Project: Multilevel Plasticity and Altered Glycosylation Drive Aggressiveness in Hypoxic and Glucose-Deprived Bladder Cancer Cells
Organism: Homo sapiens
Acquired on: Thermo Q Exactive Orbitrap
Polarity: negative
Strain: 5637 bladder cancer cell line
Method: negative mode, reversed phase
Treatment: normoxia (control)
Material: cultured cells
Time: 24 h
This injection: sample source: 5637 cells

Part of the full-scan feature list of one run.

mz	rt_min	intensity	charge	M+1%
188.0212	13.92	4.2e4	-	-
762.5680	13.92	4.2e4	-	-
313.0794	13.94	8.5e4	-	-
223.0286	13.94	7.4e4	-	-
281.8166	13.94	4.8e4	-	-
397.3335	13.94	4.7e4	-	-
170.0103	13.94	4.2e4	-	-
128.9960	13.96	1.7e5	-	-
116.9332	13.96	1.5e5	-	-
849.5962	13.96	4.1e4	-	-
163.0256	13.98	4.7e4	-	-
205.1598	13.98	4.4e4	-	-
110.0067	13.98	4.4e4	-	-
202.0090	13.98	4.2e4	-	-
137.0462	13.98	4.0e4	-	-
95.9751	14.00	1.6e5	-	-
819.5212	14.00	1.1e5	-	-
860.5407	14.00	7.9e4	-	-
209.9690	14.00	6.6e4	-	-
161.0576	14.00	6.2e4	-	-
823.5773	14.00	5.7e4	-	-
481.3007	14.00	5.5e4	-	-
111.9365	14.00	5.3e4	-	-
116.9313	14.00	5.2e4	-	-
537.3221	14.00	5.2e4	-	-
255.0885	14.03	6.6e4	-	-
146.9713	14.03	5.4e4	-	-
829.5817	14.03	4.8e4	-	-
159.1022	14.03	4.3e4	-	-
112.9888	14.03	4.2e4	-	-
118.0194	14.03	4.0e4	-	-
159.0419	14.05	1.8e5	-	-
182.9968	14.05	4.1e4	-	-
285.0091	14.07	4.0e4	-	-
135.0443	14.09	5.6e4	-	-
131.0705	14.11	4.7e4	-	-
621.4392	14.14	9.4e4	-	-
188.0213	14.14	4.4e4	-	-
127.9264	14.16	9.3e4	-	-
156.9911	14.16	7.0e4	-	-
504.7282	14.18	4.6e4	-	-
219.0513	14.18	4.2e4	-	-
102.9558	14.18	4.0e4	-	-
742.5427	14.20	1.9e5	1	43
128.9961	14.20	1.7e5	-	-
128.9313	14.20	4.2e4	-	-
759.5422	14.22	1.8e5	1	51
116.9331	14.22	1.6e5	-	-
397.3334	14.22	1.3e5	-	-
732.5221	14.22	9.2e4	-	-
174.0418	14.22	8.1e4	-	-
138.9432	14.22	6.3e4	-	-
344.9579	14.22	5.1e4	-	-
152.9857	14.22	4.9e4	-	-
116.0246	14.22	4.6e4	-	-
764.5271	14.22	4.5e4	-	-
113.9254	14.25	1.8e5	-	-
473.7728	14.25	5.9e4	-	-
294.1837	14.25	5.0e4	-	-
116.9353	14.25	4.8e4	-	-
461.2672	14.25	4.4e4	-	-
110.9748	14.25	4.1e4	-	-
746.5151	14.27	9.2e4	-	-
101.9327	14.27	4.0e4	-	-
116.9312	14.29	4.9e4	-	-
368.2427	14.29	4.4e4	-	-
194.8558	14.29	4.1e4	-	-
146.9593	14.31	6.7e4	-	-
201.9060	14.31	4.7e4	-	-
356.9765	14.31	4.1e4	-	-
750.5440	14.34	5.9e4	-	-
135.0442	14.34	5.6e4	-	-
134.0352	14.34	5.1e4	-	-
173.0816	14.34	4.9e4	-	-
194.9057	14.36	5.9e4	-	-
370.9942	14.36	4.3e4	-	-
151.0142	14.36	4.1e4	-	-
437.2688	14.38	4.4e4	-	-
138.9401	14.40	9.6e4	-	-
156.9912	14.40	7.7e4	-	-
615.4976	14.40	6.0e4	-	-
146.9597	14.40	5.7e4	-	-
170.0104	14.40	4.8e4	-	-
136.9415	14.42	6.3e4	-	-
311.2966	14.45	6.0e5	1	21
463.2846	14.45	1.5e5	-	-
146.9596	14.45	7.1e4	-	-
146.0193	14.45	7.1e4	-	-
237.8396	14.45	5.0e4	-	-
360.9712	14.45	4.9e4	-	-
134.9029	14.45	4.7e4	-	-
145.0010	14.45	4.6e4	-	-
845.5700	14.47	5.6e4	-	-
103.0391	14.47	4.0e4	-	-
187.0974	14.49	5.3e4	-	-
353.3436	14.49	4.6e4	-	-
523.3449	14.49	4.2e4	-	-
219.0513	14.49	4.2e4	-	-
348.8704	14.51	5.3e4	-	-
269.8121	14.51	4.9e4	-	-
285.0089	14.51	4.5e4	-	-
128.9961	14.54	1.7e5	-	-
116.9339	14.54	1.7e5	-	-
346.8728	14.54	6.5e4	-	-
836.5839	14.54	5.1e4	-	-
153.8679	14.54	4.3e4	-	-
211.0487	14.58	2.2e5	-	-
146.0050	14.58	8.0e4	-	-
116.9242	14.58	5.8e4	-	-
135.0441	14.58	5.8e4	-	-
823.5773	14.58	5.3e4	-	-
112.9896	14.58	4.7e4	-	-
110.9748	14.58	4.0e4	-	-
857.5219	14.60	5.0e5	1	50
172.0024	14.60	7.6e4	-	-
215.0095	14.60	5.8e4	-	-
829.5818	14.60	5.2e4	-	-
186.9142	14.60	4.8e4	-	-
202.0090	14.62	4.6e4	-	-
397.2280	14.62	4.3e4	-	-
135.0442	14.65	6.1e4	-	-
828.5799	14.67	1.1e5	-	-
180.0160	14.67	4.3e4	-	-
146.9712	14.69	6.6e4	-	-
103.0027	14.69	6.4e4	-	-
194.8898	14.69	4.4e4	-	-
182.9968	14.69	4.3e4	-	-
144.9971	14.69	4.1e4	-	-
137.0348	14.71	5.0e4	-	-
205.1598	14.71	4.9e4	-	-
122.0319	14.71	4.3e4	-	-
279.8172	14.71	4.0e4	-	-
175.0257	14.74	4.7e4	-	-
131.0230	14.76	4.7e4	-	-
200.0326	14.76	4.5e4	-	-
146.9711	14.78	5.4e4	-	-
134.8849	14.78	4.8e4	-	-
143.9272	14.80	4.4e4	-	-
145.9995	14.83	1.2e5	-	-
268.0059	14.83	8.8e4	-	-
146.9595	14.83	6.4e4	-	-
267.8138	14.83	6.0e4	-	-
135.0444	14.83	5.8e4	-	-
103.0391	14.83	4.9e4	-	-
377.2742	14.85	1.0e5	-	-
848.5881	14.85	8.3e4	-	-
771.5212	14.85	6.9e4	-	-
146.0188	14.87	8.2e4	-	-
363.3282	14.89	1.9e5	1	30
337.9070	14.89	4.6e4	-	-
392.9351	14.89	4.0e4	-	-
145.0501	14.91	5.4e4	-	-
151.0142	14.91	4.6e4	-	-
280.9462	14.91	4.1e4	-	-
205.1597	14.91	4.0e4	-	-
279.2337	14.94	6.4e4	-	-
269.2494	14.94	5.1e4	-	-
142.9264	14.94	4.8e4	-	-
543.4401	14.94	4.8e4	-	-
855.5958	14.94	4.3e4	-	-
206.9888	14.94	4.1e4	-	-
906.6197	14.96	1.2e5	1	63
923.6094	14.96	7.0e4	-	-
146.9590	14.96	6.1e4	-	-
170.0103	14.96	4.2e4	-	-
116.9332	14.98	1.9e5	-	-
896.5907	14.98	5.1e4	-	-
110.0067	14.98	4.5e4	-	-
862.5574	15.00	1.2e5	-	-
146.0159	15.00	6.0e4	-	-
381.3750	15.00	5.3e4	-	-
146.9708	15.00	4.9e4	-	-
137.9660	15.00	4.2e4	-	-
909.5537	15.03	2.0e5	-	-
717.5300	15.03	5.8e4	-	-
118.0086	15.03	4.4e4	-	-
748.5712	15.03	4.3e4	-	-
826.5636	15.05	1.0e5	1	63
796.5522	15.05	6.8e4	-	-
463.3113	15.05	6.8e4	-	-
869.5693	15.07	4.5e4	-	-
807.5883	15.07	4.0e4	-	-
196.8531	15.07	3.9e4	-	-
148.9695	15.09	1.1e5	-	-
281.8166	15.09	5.4e4	-	-
112.9912	15.09	5.1e4	-	-
229.9978	15.09	4.7e4	-	-
235.8413	15.09	4.5e4	-	-
221.8007	15.12	1.5e5	-	-
256.2369	15.12	7.8e4	-	-
146.9595	15.12	6.3e4	-	-
118.0218	15.12	4.3e4	-	-
148.0254	15.12	4.1e4	-	-
167.8771	15.14	5.6e5	-	-
887.5670	15.14	3.5e5	1	46
830.5952	15.14	3.0e5	1	47
863.5682	15.14	1.8e5	-	-
910.5571	15.14	1.2e5	1	80
835.5372	15.14	1.0e5	-	-
806.5851	15.14	1.0e5	-	-
750.5416	15.14	7.1e4	-	-
766.5738	15.14	6.5e4	-	-
220.9626	15.14	6.2e4	-	-
843.5534	15.14	5.5e4	-	-
714.5103	15.14	4.7e4	-	-
764.5251	15.14	4.5e4	-	-
136.9906	15.14	4.5e4	-	-
141.9324	15.14	4.1e4	-	-
83.0240	15.16	6.2e5	-	-
861.5531	15.16	2.3e5	-	-
84.0080	15.16	1.3e5	-	-
118.9319	15.16	7.9e4	-	-
156.9912	15.16	6.4e4	-	-
116.9315	15.16	6.1e4	-	-
212.0929	15.16	5.4e4	-	-
117.9242	15.16	4.3e4	-	-
339.3277	15.16	4.2e4	-	-
186.0168	15.16	4.0e4	-	-
162.8656	15.18	8.4e4	-	-
762.5683	15.18	5.4e4	-	-
183.0033	15.18	5.0e4	-	-
730.5489	15.18	5.0e4	-	-
137.0348	15.18	4.1e4	-	-
128.9313	15.18	4.0e4	-	-
116.9333	15.20	1.8e5	-	-
146.9713	15.20	6.6e4	-	-
169.0866	15.20	5.4e4	-	-
159.1022	15.20	4.3e4	-	-
348.8704	15.20	4.1e4	-	-
134.8993	15.20	4.0e4	-	-
155.0206	15.23	1.1e5	-	-
467.3011	15.23	8.4e4	-	-
750.5861	15.23	5.1e4	-	-
188.0323	15.23	4.4e4	-	-
729.5381	15.25	8.3e4	-	-
146.0045	15.25	6.4e4	-	-
117.0547	15.25	5.3e4	-	-
344.9581	15.25	4.7e4	-	-
173.0816	15.25	4.1e4	-	-
98.9549	15.25	4.0e4	-	-
101.0009	15.27	4.8e4	-	-
201.9060	15.27	4.5e4	-	-
360.9712	15.27	4.0e4	-	-
369.8792	15.29	5.8e4	-	-
368.2430	15.29	5.1e4	-	-
836.5839	15.29	4.4e4	-	-
747.5210	15.32	4.8e5	1	57
569.4556	15.32	1.4e5	-	-
773.5375	15.32	1.3e5	-	-
864.5725	15.32	1.1e5	-	-
778.5633	15.32	9.8e4	1	59
253.2179	15.32	9.2e4	-	-
199.1702	15.32	5.7e4	-	-
836.5397	15.32	5.1e4	-	-
847.5379	15.32	5.0e4	-	-
849.5969	15.32	5.0e4	-	-
294.1838	15.32	4.2e4	-	-
392.9350	15.32	4.2e4	-	-
852.5797	15.34	8.4e4	1	69
703.5218	15.34	7.9e4	-	-
323.2215	15.34	4.7e4	-	-
128.9960	15.36	1.6e5	-	-
156.9910	15.36	5.4e4	-	-
258.8101	15.36	4.0e4	-	-
264.9689	15.41	2.0e5	-	-
195.8108	15.41	1.3e5	-	-
807.5065	15.41	6.0e4	-	-
170.0104	15.41	4.5e4	-	-
249.8444	15.41	4.4e4	-	-
133.0150	15.43	7.5e4	-	-
199.8049	15.43	6.5e4	-	-
790.5634	15.43	4.6e4	-	-
137.9660	15.43	4.3e4	-	-
749.5341	15.45	7.6e4	-	-
834.5254	15.45	7.1e4	-	-
477.3268	15.45	5.6e4	-	-
370.9938	15.45	4.4e4	-	-
356.9766	15.45	4.0e4	-	-
113.9799	15.52	5.8e5	-	-
214.8330	15.52	5.6e5	-	-
199.8497	15.52	5.4e5	-	-
246.8054	15.52	5.4e5	-	-
212.8349	15.52	4.8e5	-	-
201.8497	15.52	4.2e5	-	-
244.8072	15.52	4.1e5	-	-
115.9886	15.52	4.0e5	-	-
236.0443	15.52	3.9e5	-	-
116.9854	15.52	3.8e5	-	-
747.5695	15.52	2.5e5	-	-
210.9924	15.52	2.0e5	-	-
134.0465	15.52	1.6e5	-	-
749.5837	15.52	1.3e5	-	-
203.9059	15.54	6.3e5	-	-
138.0189	15.54	5.8e5	-	-
439.8883	15.54	5.5e5	-	-
91.9382	15.54	5.4e5	-	-
501.8589	15.54	5.2e5	-	-
278.8209	15.54	5.0e5	-	-
558.8266	15.54	4.6e5	-	-
187.8394	15.54	4.5e5	-	-
180.9233	15.54	4.3e5	-	-
464.8238	15.54	4.0e5	-	-
176.8430	15.54	4.0e5	-	-
470.8410	15.54	3.3e5	-	-
232.9243	15.54	3.3e5	-	-
194.9242	15.54	2.7e5	-	-
101.0598	15.54	2.6e5	-	-
474.8597	15.54	2.4e5	-	-
223.7985	15.54	2.1e5	-	-
185.1544	15.54	1.6e5	-	-
225.7961	15.54	1.4e5	-	-
241.9459	15.54	1.4e5	-	-
208.0980	15.54	1.2e5	-	-
318.8920	15.56	5.6e5	-	-
110.9421	15.56	5.5e5	-	-
200.9196	15.56	5.4e5	-	-
102.9011	15.56	5.2e5	-	-
428.8675	15.56	5.1e5	-	-
375.8553	15.56	5.0e5	-	-
144.9034	15.56	5.0e5	-	-
156.9291	15.56	5.0e5	-	-
142.8960	15.56	3.9e5	-	-
318.8555	15.56	3.7e5	-	-
263.8775	15.56	3.6e5	-	-
532.8116	15.56	3.5e5	-	-
158.9281	15.56	3.4e5	-	-
202.9183	15.56	3.4e5	-	-
539.8259	15.56	3.2e5	-	-
328.8817	15.56	3.1e5	-	-
188.8937	15.56	3.0e5	-	-
602.7941	15.56	2.9e5	-	-
315.8619	15.56	2.7e5	-	-
344.9022	15.56	2.5e5	-	-
266.9109	15.56	2.5e5	-	-
669.7849	15.56	2.5e5	-	-
129.0913	15.56	2.3e5	-	-
496.8553	15.56	1.8e5	-	-
227.2021	15.56	1.7e5	-	-
274.9195	15.56	1.3e5	-	-
115.0755	15.58	5.2e5	-	-
460.8054	15.58	4.1e5	-	-
155.0263	15.58	3.8e5	-	-
108.9347	15.58	3.7e5	-	-
191.9285	15.58	3.7e5	-	-
110.9834	15.58	3.6e5	-	-
540.8230	15.58	3.5e5	-	-
157.0866	15.58	3.4e5	-	-
178.8435	15.58	3.0e5	-	-
241.2179	15.58	2.2e5	-	-
670.7818	15.58	2.1e5	-	-
137.0349	15.58	1.7e5	-	-
444.8411	15.58	1.7e5	-	-
191.9234	15.58	1.7e5	-	-
205.1597	15.58	1.6e5	-	-
372.9893	15.58	1.5e5	-	-
157.0234	15.58	1.3e5	-	-
208.9610	15.58	1.2e5	-	-
256.9378	15.58	1.2e5	-	-
204.9567	15.60	3.3e5	-	-
256.9213	15.60	2.8e5	-	-
100.9525	15.60	2.3e5	-	-
152.0347	15.60	2.2e5	-	-
204.9442	15.60	2.2e5	-	-
460.8397	15.60	2.0e5	-	-
178.8400	15.60	1.6e5	-	-
358.9738	15.60	1.5e5	-	-
136.9829	15.62	6.0e5	-	-
466.8177	15.62	5.7e5	-	-
262.8592	15.62	5.2e5	-	-
250.8589	15.62	5.1e5	-	-
184.9503	15.62	3.7e5	-	-
222.8635	15.62	2.8e5	-	-
370.8697	15.62	2.8e5	-	-
386.8428	15.62	2.8e5	-	-
115.9198	15.62	2.7e5	-	-
218.9825	15.62	2.2e5	-	-
438.8571	15.62	2.1e5	-	-
376.8867	15.62	2.0e5	-	-
278.9255	15.62	1.9e5	-	-
322.9298	15.62	1.8e5	-	-
271.9251	15.62	1.8e5	-	-
316.8711	15.62	1.6e5	-	-
438.8234	15.62	1.2e5	-	-
305.9006	15.62	1.0e5	-	-
140.9798	15.62	1.0e5	-	-
178.9148	15.64	5.6e5	-	-
254.9422	15.64	4.6e5	-	-
137.9170	15.64	3.7e5	-	-
184.9627	15.64	3.3e5	-	-
263.9167	15.64	3.1e5	-	-
252.9039	15.64	3.1e5	-	-
376.8522	15.64	3.0e5	-	-
150.9749	15.64	2.9e5	-	-
150.9873	15.64	2.6e5	-	-
226.9460	15.64	1.7e5	-	-
178.9047	15.64	1.3e5	-	-
157.0114	15.64	1.0e5	-	-
320.9341	15.66	5.2e5	-	-
138.8594	15.66	3.7e5	-	-
386.8833	15.66	3.7e5	-	-
